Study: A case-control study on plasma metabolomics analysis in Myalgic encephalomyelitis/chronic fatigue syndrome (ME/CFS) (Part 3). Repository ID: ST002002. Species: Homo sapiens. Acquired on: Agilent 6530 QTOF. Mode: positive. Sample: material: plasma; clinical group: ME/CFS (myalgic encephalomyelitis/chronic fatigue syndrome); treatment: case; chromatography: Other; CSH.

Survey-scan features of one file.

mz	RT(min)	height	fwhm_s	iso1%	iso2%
426.202	5.28	3.2e3	13	-	-
1274.383	5.28	2.8e3	7	-	-
828.623	5.28	2.7e3	2	-	-
1290.384	5.28	2.5e3	3	-	-
267.254	5.29	4.8e3	24	-	-
153.136	5.29	3.0e3	3	-	-
136.065	5.29	2.7e3	5	-	-
775.581	5.30	5.0e3	5	-	-
228.106	5.30	3.5e3	17	-	-
716.550	5.30	3.0e3	3	-	-
240.227	5.30	7.9e3	17	-	-
524.878	5.30	2.5e3	4	-	-
718.575	5.31	8.1e3	12	59	-
165.111	5.31	4.5e3	9	-	-
178.121	5.31	4.2e3	66	-	-
910.460	5.31	3.5e3	6	-	-
219.207	5.31	2.8e3	24	-	-
150.025	5.31	2.4e3	17	-	-
590.598	5.31	2.4e3	4	-	-
368.420	5.31	2.2e3	8	-	-
493.408	5.32	5.1e3	24	-	-
205.188	5.32	4.7e3	18	-	-
765.565	5.32	3.4e3	6	-	-
440.216	5.32	3.3e3	11	-	-
848.544	5.32	2.9e3	4	-	-
791.572	5.32	2.5e3	2	-	-
673.542	5.32	2.4e3	5	-	-
833.593	5.32	2.3e3	3	-	-
205.191	5.33	3.9e3	11	-	-
1271.405	5.33	3.1e3	5	114	-
521.889	5.33	2.5e3	3	-	-
1032.534	5.33	2.3e3	5	-	-
338.093	5.34	4.0e3	12	-	-
1274.397	5.34	3.4e3	6	-	-
302.147	5.34	2.5e3	7	-	-
893.458	5.35	3.1e3	2	-	-
1246.374	5.35	2.8e3	7	45	-
138.906	5.35	2.2e3	7	-	-
790.572	5.35	6.7e3	6	48	-
764.562	5.35	5.3e3	9	-	-
826.640	5.35	4.1e3	7	77	-
1270.400	5.35	3.4e3	6	-	-
874.547	5.35	2.6e3	7	-	-
897.453	5.35	2.5e3	4	-	-
134.100	5.36	2.6e3	14	-	-
1244.385	5.36	2.2e3	5	-	-
300.285	5.37	4.3e3	6	-	-
1296.421	5.37	2.5e3	5	84	95
831.641	5.37	2.4e3	4	-	-
919.468	5.37	2.3e3	8	59	-
228.208	5.38	7.9e3	22	-	-
255.235	5.38	5.5e3	11	-	-
166.101	5.38	3.7e3	5	-	-
426.199	5.38	2.7e3	10	-	-
1537.167	5.38	2.5e3	3	-	-
246.241	5.38	2.4e3	8	-	-
214.193	5.39	8.0e3	20	-	-
605.551	5.39	4.5e3	5	-	-
853.661	5.39	2.6e3	5	-	-
200.074	5.40	4.6e3	27	-	-
868.655	5.40	3.7e3	3	66	-
283.261	5.40	3.2e3	26	-	-
816.591	5.40	5.8e3	8	56	-
806.574	5.40	4.5e3	4	-	-
230.139	5.41	4.6e3	44	-	-
1605.194	5.41	3.8e3	6	80	-
1566.186	5.41	3.5e3	5	-	-
520.432	5.41	2.9e3	5	-	-
368.268	5.41	2.4e3	16	-	-
892.639	5.42	4.1e3	6	67	-
165.113	5.42	3.8e3	7	-	-
868.649	5.42	3.4e3	5	71	37
1630.173	5.42	2.4e3	2	-	-
832.583	5.44	6.8e3	8	60	-
1578.176	5.44	5.7e3	5	89	-
240.224	5.44	5.0e3	4	-	-
1644.185	5.44	4.3e3	5	134	90
350.261	5.44	3.8e3	4	-	-
1607.145	5.44	3.5e3	4	110	-
1628.189	5.44	2.9e3	6	-	-
1620.182	5.44	2.8e3	4	83	-
1582.172	5.44	2.6e3	5	-	-
199.173	5.44	2.2e3	6	-	-
856.578	5.45	7.7e3	6	75	34
1235.840	5.45	7.5e3	4	111	68
666.601	5.45	6.5e3	9	39	-
1250.874	5.45	5.2e3	5	99	49
1199.776	5.45	4.8e3	4	73	-
275.276	5.45	4.5e3	38	-	-
1604.184	5.45	3.6e3	6	-	-
1668.188	5.45	3.6e3	3	85	-
1555.169	5.45	3.5e3	3	-	-
542.536	5.45	3.2e3	9	-	-
1583.144	5.45	3.0e3	4	-	-
1247.841	5.45	3.0e3	4	64	-
1565.185	5.45	2.7e3	5	-	-
1538.163	5.45	2.6e3	9	89	-
1553.148	5.45	2.4e3	8	-	-
703.585	5.45	2.3e3	4	-	-
450.359	5.45	3.4e3	3	-	-
667.602	5.45	3.4e3	5	-	-
592.953	5.45	3.1e3	13	-	-
1584.118	5.45	3.1e3	5	-	-
814.571	5.45	2.5e3	3	-	-
512.501	5.45	2.3e3	21	-	-
737.577	5.46	7.5e3	5	-	-
1562.137	5.46	5.7e3	4	-	-
1561.135	5.46	3.6e3	5	-	-
632.530	5.46	3.6e3	6	-	-
860.612	5.46	3.6e3	5	-	-
861.649	5.46	2.8e3	5	-	-
704.562	5.46	2.7e3	6	-	-
367.266	5.47	8.0e3	51	-	-
1546.110	5.47	5.0e3	3	-	-
1569.119	5.47	4.8e3	3	-	-
464.374	5.47	4.3e3	8	-	-
350.257	5.47	3.9e3	11	-	-
1547.088	5.47	3.8e3	4	-	-
576.530	5.47	3.7e3	5	44	-
924.021	5.47	2.4e3	3	-	-
1524.078	5.48	8.9e3	4	83	53
1486.104	5.48	7.8e3	5	46	-
853.478	5.48	4.7e3	5	50	48
824.628	5.48	4.1e3	2	55	-
166.099	5.48	2.9e3	7	-	-
1478.139	5.48	2.7e3	5	78	-
1548.072	5.48	2.5e3	2	-	-
1549.113	5.48	2.3e3	4	-	-
1501.097	5.48	2.3e3	3	-	-
804.594	5.48	2.3e3	3	-	-
1485.107	5.49	8.4e3	3	78	42
1505.131	5.49	6.7e3	3	61	-
559.948	5.49	4.3e3	96	53	-
562.518	5.49	3.0e3	4	53	-
242.225	5.49	2.8e3	3	-	-
779.594	5.49	2.6e3	5	-	-
1588.143	5.49	2.4e3	4	-	-
806.596	5.50	5.1e3	5	54	-
1507.108	5.50	4.9e3	4	85	49
206.090	5.50	4.4e3	12	-	-
1468.121	5.50	3.2e3	3	104	61
885.450	5.50	4.9e3	6	-	-
551.927	5.50	3.9e3	22	-	-
381.285	5.50	3.4e3	17	-	-
414.271	5.50	2.5e3	4	-	-
218.124	5.50	2.2e3	2	-	-
1506.161	5.51	3.7e3	6	-	-
1536.103	5.51	3.5e3	4	-	-
887.451	5.51	3.4e3	6	-	-
1491.170	5.51	2.5e3	4	94	-
1528.161	5.52	9.5e3	4	85	-
1555.154	5.52	9.4e3	3	64	-
779.600	5.52	4.6e3	7	-	-
1074.848	5.52	3.9e3	6	83	-
804.608	5.52	2.4e3	2	-	-
915.687	5.52	2.3e3	5	-	-
706.574	5.53	4.2e3	6	-	-
1540.164	5.53	3.0e3	6	91	-
1582.198	5.53	2.6e3	3	-	-
272.256	5.53	2.4e3	5	-	-
819.633	5.54	8.6e3	7	-	-
1554.176	5.54	7.8e3	7	-	-
726.544	5.54	5.0e3	8	-	-
1510.106	5.54	2.6e3	7	-	-
805.621	5.54	2.3e3	4	-	-
1645.031	5.55	9.5e3	5	92	106
1558.166	5.55	8.2e3	5	80	44
700.527	5.55	7.6e3	5	49	-
1517.183	5.55	6.8e3	5	121	-
1262.395	5.55	4.3e3	8	80	99
1516.158	5.55	4.3e3	3	-	-
877.675	5.55	4.1e3	8	47	-
772.069	5.55	3.2e3	4	-	-
1588.172	5.55	2.9e3	2	-	-
1531.632	5.55	2.5e3	4	112	-
1552.158	5.55	2.4e3	12	-	-
1373.285	5.55	2.4e3	3	117	-
1366.286	5.55	2.4e3	2	-	-
1272.423	5.55	2.2e3	7	-	-
1532.167	5.55	9.1e3	6	-	-
783.065	5.55	7.6e3	4	-	-
1556.180	5.55	7.4e3	10	-	-
898.484	5.55	4.1e3	7	50	100
1162.353	5.55	3.8e3	4	112	-
707.577	5.55	3.3e3	5	-	-
828.614	5.55	3.3e3	6	-	-
1600.106	5.55	2.7e3	2	94	106
1542.635	5.55	2.3e3	2	-	-
520.884	5.56	9.4e3	21	33	-
807.581	5.56	4.3e3	5	-	-
228.105	5.56	4.0e3	14	-	-
753.566	5.56	3.2e3	5	-	-
1370.287	5.56	2.4e3	3	-	-
750.554	5.57	8.6e3	8	-	-
762.945	5.57	5.9e3	2	-	-
352.246	5.57	3.9e3	8	-	-
1575.177	5.57	3.5e3	2	-	-
1282.456	5.57	3.5e3	5	86	-
1187.357	5.57	3.4e3	3	137	-
228.103	5.57	3.3e3	8	-	-
1556.649	5.57	3.1e3	3	176	-
1567.181	5.57	3.0e3	6	-	-
1610.158	5.58	3.1e3	11	-	-
790.589	5.58	2.3e3	3	-	-
792.570	5.59	6.3e3	6	60	-
1695.042	5.59	6.0e3	5	81	-
1568.168	5.59	5.1e3	12	-	-
1608.192	5.59	3.5e3	10	-	-
1637.151	5.59	3.0e3	2	-	-
518.885	5.59	2.5e3	13	-	-
1684.159	5.60	4.0e3	3	105	70
808.078	5.60	3.8e3	6	-	-
1642.171	5.60	3.4e3	5	111	108
1212.871	5.60	3.1e3	3	92	-
1604.174	5.60	2.5e3	4	-	-
727.549	5.60	2.5e3	14	-	-
151.100	5.60	2.5e3	5	-	-
848.578	5.60	2.3e3	4	-	-
1618.171	5.60	3.6e3	3	-	-
654.605	5.60	2.9e3	12	-	-
1652.112	5.60	2.2e3	3	-	-
1263.388	5.60	2.2e3	4	-	-
1581.191	5.61	6.1e3	14	81	-
747.576	5.61	5.4e3	6	-	-
464.377	5.61	3.1e3	8	-	-
858.596	5.62	6.6e3	6	48	-
228.206	5.62	4.3e3	5	-	-
1124.862	5.62	2.6e3	3	78	-
916.557	5.63	4.4e3	3	59	-
1606.194	5.63	3.5e3	9	88	-
948.500	5.63	2.3e3	4	71	-
538.517	5.64	7.0e3	5	44	-
1312.414	5.64	4.2e3	4	74	109
625.619	5.64	3.1e3	4	-	-
592.946	5.64	2.8e3	3	-	-
258.099	5.64	2.6e3	12	-	-
937.472	5.64	2.6e3	4	-	-
219.205	5.64	2.5e3	9	-	-
824.610	5.64	3.8e3	3	-	-
206.093	5.64	3.8e3	11	-	-
625.626	5.64	3.6e3	3	-	-
606.974	5.64	3.0e3	21	-	-
831.631	5.64	2.7e3	7	-	-
368.424	5.64	2.4e3	4	-	-
302.147	5.64	2.3e3	8	-	-
773.597	5.65	3.4e3	5	-	-
138.124	5.65	3.2e3	8	-	-
255.232	5.66	4.7e3	14	-	-
998.292	5.66	3.3e3	3	76	57
821.081	5.66	2.9e3	5	-	-
1673.051	5.66	2.4e3	4	77	-
798.617	5.67	7.2e3	10	43	-
300.287	5.67	5.3e3	63	-	-
1289.403	5.67	4.9e3	3	-	-
1557.195	5.67	4.6e3	6	102	-
303.306	5.67	4.5e3	35	-	-
1545.173	5.67	4.3e3	7	-	-
1660.156	5.67	3.7e3	8	97	78
1619.185	5.67	3.5e3	9	-	-
1604.188	5.67	3.0e3	7	-	-
1213.879	5.67	3.0e3	3	-	-
778.575	5.67	2.5e3	5	-	-
545.929	5.67	2.3e3	22	-	-
1580.191	5.68	6.3e3	14	-	-
780.606	5.68	2.9e3	2	-	-
1611.163	5.68	2.5e3	4	81	-
592.956	5.68	2.3e3	2	-	-
1582.205	5.69	8.2e3	6	103	95
1202.879	5.69	6.0e3	4	-	-
524.881	5.69	5.1e3	7	-	-
903.688	5.69	4.8e3	9	-	-
1569.187	5.69	4.6e3	7	-	-
819.609	5.69	4.5e3	4	-	-
925.502	5.69	3.6e3	8	77	-
1418.840	5.69	2.5e3	3	-	-
869.549	5.69	4.4e3	6	57	-
1594.676	5.69	4.3e3	4	92	67
1260.837	5.69	2.7e3	3	90	-
518.887	5.69	2.5e3	7	-	-
867.039	5.69	2.3e3	5	-	-
1201.374	5.70	7.7e3	4	155	-
1584.671	5.70	6.3e3	3	36	-
846.645	5.70	5.7e3	8	-	-
789.285	5.70	4.0e3	2	-	-
1534.172	5.70	3.6e3	6	95	-
1652.129	5.70	3.4e3	4	117	-
1298.434	5.70	3.3e3	8	81	-
1101.862	5.70	2.9e3	7	-	-
798.099	5.70	2.9e3	6	-	-
1417.316	5.70	2.8e3	5	106	-
876.566	5.70	2.7e3	5	-	-
246.239	5.70	2.4e3	6	-	-
1583.674	5.71	4.7e3	4	167	-
1308.465	5.71	4.1e3	5	81	-
239.152	5.71	2.9e3	4	-	-
1024.525	5.71	2.3e3	4	97	-
1585.188	5.72	4.3e3	6	51	-
1230.855	5.72	3.9e3	5	99	-
1412.310	5.72	3.6e3	6	137	81
1409.304	5.72	3.2e3	4	88	-
824.589	5.73	6.4e3	5	51	-
838.636	5.73	6.1e3	3	-	-
1600.207	5.73	5.7e3	7	53	-
1554.149	5.73	5.4e3	3	93	-
780.619	5.73	3.4e3	8	-	-
381.288	5.73	2.7e3	11	-	-
806.586	5.73	2.3e3	3	-	-
136.065	5.74	3.7e3	16	-	-
242.122	5.74	3.6e3	9	-	-
896.515	5.74	3.1e3	5	-	-
904.688	5.74	3.1e3	5	-	-
1404.310	5.74	2.9e3	6	131	-
984.459	5.74	2.8e3	9	-	-
1203.370	5.74	2.5e3	4	-	-
924.498	5.74	5.5e3	9	-	-
1412.811	5.74	4.8e3	7	103	-
926.497	5.74	4.6e3	8	55	-
1100.861	5.74	4.5e3	7	-	-
1504.155	5.74	4.0e3	3	103	59
1560.182	5.74	3.8e3	4	96	51
153.134	5.74	3.6e3	8	-	-
521.892	5.74	3.4e3	9	-	-
283.258	5.74	2.8e3	3	-	-
464.375	5.74	2.6e3	5	-	-
982.461	5.74	2.4e3	9	69	-
971.427	5.74	2.3e3	5	-	-
548.924	5.75	3.5e3	41	-	-
302.143	5.75	2.5e3	3	-	-
872.654	5.76	2.8e3	5	-	-
771.620	5.78	5.7e3	5	-	-
413.267	5.78	3.8e3	13	-	-
566.940	5.78	3.5e3	10	-	-
352.247	5.78	3.4e3	11	-	-
138.128	5.78	3.3e3	6	-	-
480.395	5.78	3.2e3	15	-	-
915.457	5.78	2.7e3	3	-	-
1050.555	5.78	2.6e3	3	-	-
214.094	5.78	2.4e3	7	-	-
969.427	5.78	2.3e3	6	60	-
536.912	5.78	2.3e3	24	-	-
1048.555	5.78	2.3e3	2	63	-
1288.409	5.79	9.1e3	5	73	-
911.464	5.79	8.6e3	5	64	93
493.407	5.79	4.6e3	22	-	-
678.600	5.79	3.4e3	4	-	-
830.646	5.79	3.3e3	3	-	-
239.149	5.79	3.3e3	7	-	-
742.627	5.79	3.1e3	4	48	-
548.929	5.79	3.1e3	5	-	-
747.624	5.79	2.9e3	7	-	-
686.549	5.79	2.5e3	8	-	-
728.610	5.79	2.2e3	3	-	-
658.540	5.79	4.1e3	6	68	-
350.262	5.79	3.7e3	2	-	-
685.557	5.79	2.7e3	4	-	-
218.122	5.79	2.4e3	4	-	-
692.617	5.80	5.2e3	5	56	-
338.091	5.80	3.4e3	9	-	-
269.250	5.80	2.6e3	6	-	-
613.481	5.80	2.3e3	4	-	-
608.525	5.81	6.5e3	5	51	-
776.606	5.81	5.3e3	5	-	-
435.321	5.81	4.8e3	9	-	-
228.208	5.82	8.1e3	16	-	-
616.536	5.82	2.6e3	4	-	-
159.027	5.82	2.2e3	4	-	-
255.237	5.83	5.8e3	7	-	-
551.932	5.83	2.7e3	3	-	-
748.594	5.84	4.7e3	3	-	-
602.518	5.84	4.3e3	5	-	-
518.884	5.84	2.3e3	6	-	-
300.146	5.84	6.3e3	23	-	-
166.103	5.84	3.0e3	5	-	-
524.885	5.84	2.6e3	2	-	-
242.225	5.85	2.8e3	7	-	-
937.483	5.86	5.7e3	6	59	92
798.641	5.87	7.4e3	7	30	-
537.534	5.87	7.2e3	6	-	-
638.650	5.87	7.0e3	4	-	-
937.475	5.87	6.9e3	5	49	77
758.570	5.87	6.4e3	4	-	-
1314.426	5.87	5.1e3	6	100	-
777.572	5.87	4.8e3	3	-	-
228.106	5.87	3.6e3	10	-	-
1624.214	5.87	3.4e3	3	110	54
136.063	5.87	3.0e3	4	-	-
214.089	5.87	2.7e3	8	-	-
150.027	5.87	2.4e3	17	-	-
771.632	5.88	9.6e3	6	56	-
870.668	5.88	9.0e3	4	52	36
413.266	5.88	3.8e3	17	-	-
950.511	5.88	2.6e3	4	68	68
368.422	5.88	2.4e3	4	-	-
540.534	5.88	2.3e3	6	-	-
816.617	5.89	4.7e3	6	-	-
808.600	5.89	4.1e3	3	-	-
824.623	5.89	3.8e3	8	-	-
254.239	5.89	2.7e3	15	-	-
219.206	5.89	2.6e3	11	-	-
782.590	5.89	2.6e3	3	-	-
